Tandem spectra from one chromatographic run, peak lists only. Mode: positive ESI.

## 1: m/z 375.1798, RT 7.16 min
MZ = 375.179 | abundance = 1.00
MZ = 357.169 | abundance = 0.29
MZ = 329.175 | abundance = 0.20
MZ = 133.102 | abundance = 0.20
MZ = 232.170 | abundance = 0.19
MZ = 145.101 | abundance = 0.19
MZ = 357.207 | abundance = 0.18
MZ = 311.165 | abundance = 0.18
MZ = 95.086 | abundance = 0.17
MZ = 121.102 | abundance = 0.16
MZ = 159.117 | abundance = 0.16
MZ = 81.071 | abundance = 0.16
MZ = 339.160 | abundance = 0.16
MZ = 107.086 | abundance = 0.16
MZ = 135.081 | abundance = 0.16
MZ = 283.171 | abundance = 0.15
MZ = 171.118 | abundance = 0.14
MZ = 95.050 | abundance = 0.14
MZ = 185.096 | abundance = 0.13
MZ = 157.101 | abundance = 0.13
MZ = 105.070 | abundance = 0.13
MZ = 93.071 | abundance = 0.13

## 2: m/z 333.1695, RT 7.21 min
MZ = 333.169 | abundance = 1.00
MZ = 315.159 | abundance = 0.56
MZ = 287.164 | abundance = 0.45
MZ = 269.154 | abundance = 0.41
MZ = 315.195 | abundance = 0.36
MZ = 273.149 | abundance = 0.28
MZ = 157.102 | abundance = 0.27
MZ = 145.101 | abundance = 0.27
MZ = 119.086 | abundance = 0.27
MZ = 93.070 | abundance = 0.27
MZ = 171.117 | abundance = 0.27
MZ = 301.143 | abundance = 0.26
MZ = 173.060 | abundance = 0.25
MZ = 107.086 | abundance = 0.25
MZ = 133.101 | abundance = 0.25
MZ = 227.142 | abundance = 0.25
MZ = 159.117 | abundance = 0.24
MZ = 109.065 | abundance = 0.24
MZ = 95.086 | abundance = 0.24
MZ = 185.132 | abundance = 0.23
MZ = 131.049 | abundance = 0.23
MZ = 241.158 | abundance = 0.23

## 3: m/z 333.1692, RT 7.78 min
MZ = 333.168 | abundance = 1.00
MZ = 315.159 | abundance = 0.62
MZ = 315.196 | abundance = 0.58
MZ = 107.086 | abundance = 0.50
MZ = 287.164 | abundance = 0.44
MZ = 95.086 | abundance = 0.43
MZ = 133.101 | abundance = 0.40
MZ = 81.070 | abundance = 0.39
MZ = 269.154 | abundance = 0.38
MZ = 119.086 | abundance = 0.37
MZ = 105.070 | abundance = 0.36
MZ = 149.096 | abundance = 0.33
MZ = 145.101 | abundance = 0.33
MZ = 273.149 | abundance = 0.33
MZ = 157.101 | abundance = 0.31
MZ = 147.117 | abundance = 0.30
MZ = 159.117 | abundance = 0.30
MZ = 297.185 | abundance = 0.30
MZ = 93.070 | abundance = 0.29
MZ = 123.081 | abundance = 0.29
MZ = 109.102 | abundance = 0.29
MZ = 121.102 | abundance = 0.28

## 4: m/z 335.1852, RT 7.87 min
MZ = 335.184 | abundance = 1.00
MZ = 317.212 | abundance = 0.75
MZ = 317.174 | abundance = 0.58
MZ = 95.086 | abundance = 0.54
MZ = 107.086 | abundance = 0.53
MZ = 299.201 | abundance = 0.47
MZ = 145.101 | abundance = 0.44
MZ = 159.117 | abundance = 0.43
MZ = 121.101 | abundance = 0.43
MZ = 119.086 | abundance = 0.42
MZ = 133.102 | abundance = 0.42
MZ = 93.070 | abundance = 0.41
MZ = 271.170 | abundance = 0.39
MZ = 109.101 | abundance = 0.39
MZ = 243.139 | abundance = 0.38
MZ = 81.071 | abundance = 0.38
MZ = 171.117 | abundance = 0.36
MZ = 173.133 | abundance = 0.34
MZ = 147.117 | abundance = 0.32
MZ = 299.164 | abundance = 0.32
MZ = 157.101 | abundance = 0.31
MZ = 109.065 | abundance = 0.30

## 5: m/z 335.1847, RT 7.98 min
MZ = 335.183 | abundance = 1.00
MZ = 317.212 | abundance = 0.87
MZ = 159.117 | abundance = 0.52
MZ = 173.132 | abundance = 0.50
MZ = 95.086 | abundance = 0.49
MZ = 243.138 | abundance = 0.45
MZ = 119.086 | abundance = 0.44
MZ = 133.101 | abundance = 0.43
MZ = 317.174 | abundance = 0.42
MZ = 299.201 | abundance = 0.41
MZ = 93.071 | abundance = 0.39
MZ = 145.102 | abundance = 0.39
MZ = 205.122 | abundance = 0.36
MZ = 171.117 | abundance = 0.36
MZ = 305.210 | abundance = 0.35
MZ = 107.086 | abundance = 0.35
MZ = 271.170 | abundance = 0.35
MZ = 299.165 | abundance = 0.35
MZ = 81.071 | abundance = 0.34
MZ = 157.101 | abundance = 0.34
MZ = 121.101 | abundance = 0.32
MZ = 109.065 | abundance = 0.31

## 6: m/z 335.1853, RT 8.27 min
MZ = 335.183 | abundance = 1.00
MZ = 317.211 | abundance = 0.49
MZ = 95.086 | abundance = 0.46
MZ = 317.175 | abundance = 0.38
MZ = 107.086 | abundance = 0.34
MZ = 109.102 | abundance = 0.29
MZ = 123.081 | abundance = 0.29
MZ = 81.071 | abundance = 0.26
MZ = 147.117 | abundance = 0.26
MZ = 299.201 | abundance = 0.26
MZ = 93.070 | abundance = 0.25
MZ = 119.086 | abundance = 0.25
MZ = 173.132 | abundance = 0.25
MZ = 121.102 | abundance = 0.25
MZ = 133.101 | abundance = 0.25
MZ = 145.101 | abundance = 0.24
MZ = 157.101 | abundance = 0.24
MZ = 105.070 | abundance = 0.23
MZ = 159.117 | abundance = 0.20
MZ = 175.111 | abundance = 0.20
MZ = 205.123 | abundance = 0.19
MZ = 211.148 | abundance = 0.19

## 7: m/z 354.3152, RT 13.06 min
MZ = 354.316 | abundance = 1.00
MZ = 308.900 | abundance = 0.20
MZ = 90.977 | abundance = 0.10
MZ = 82.946 | abundance = 0.05
MZ = 218.868 | abundance = 0.04
MZ = 272.067 | abundance = 0.03
MZ = 331.917 | abundance = 0.03
MZ = 158.964 | abundance = 0.03
MZ = 271.063 | abundance = 0.02
MZ = 326.910 | abundance = 0.02
MZ = 91.055 | abundance = 0.02
MZ = 258.865 | abundance = 0.02
MZ = 80.948 | abundance = 0.02
MZ = 176.166 | abundance = 0.01
MZ = 290.891 | abundance = 0.01
MZ = 118.967 | abundance = 0.01
MZ = 139.090 | abundance = 0.01
MZ = 218.920 | abundance = 0.01

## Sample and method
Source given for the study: environmental samples
Mass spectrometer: Q Exactive
Preparation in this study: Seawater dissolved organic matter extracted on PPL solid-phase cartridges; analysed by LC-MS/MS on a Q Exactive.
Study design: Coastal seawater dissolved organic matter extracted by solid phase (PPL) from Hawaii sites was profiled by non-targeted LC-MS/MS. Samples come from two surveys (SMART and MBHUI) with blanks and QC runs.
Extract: PPL solid phase extraction
Setting: coastal survey (MBHUI)
Material: seawater dissolved organic matter (PPL extract)
Data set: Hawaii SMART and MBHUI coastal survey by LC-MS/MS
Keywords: DOM, Hawaii, Non-targeted LC-MS/MS
Repository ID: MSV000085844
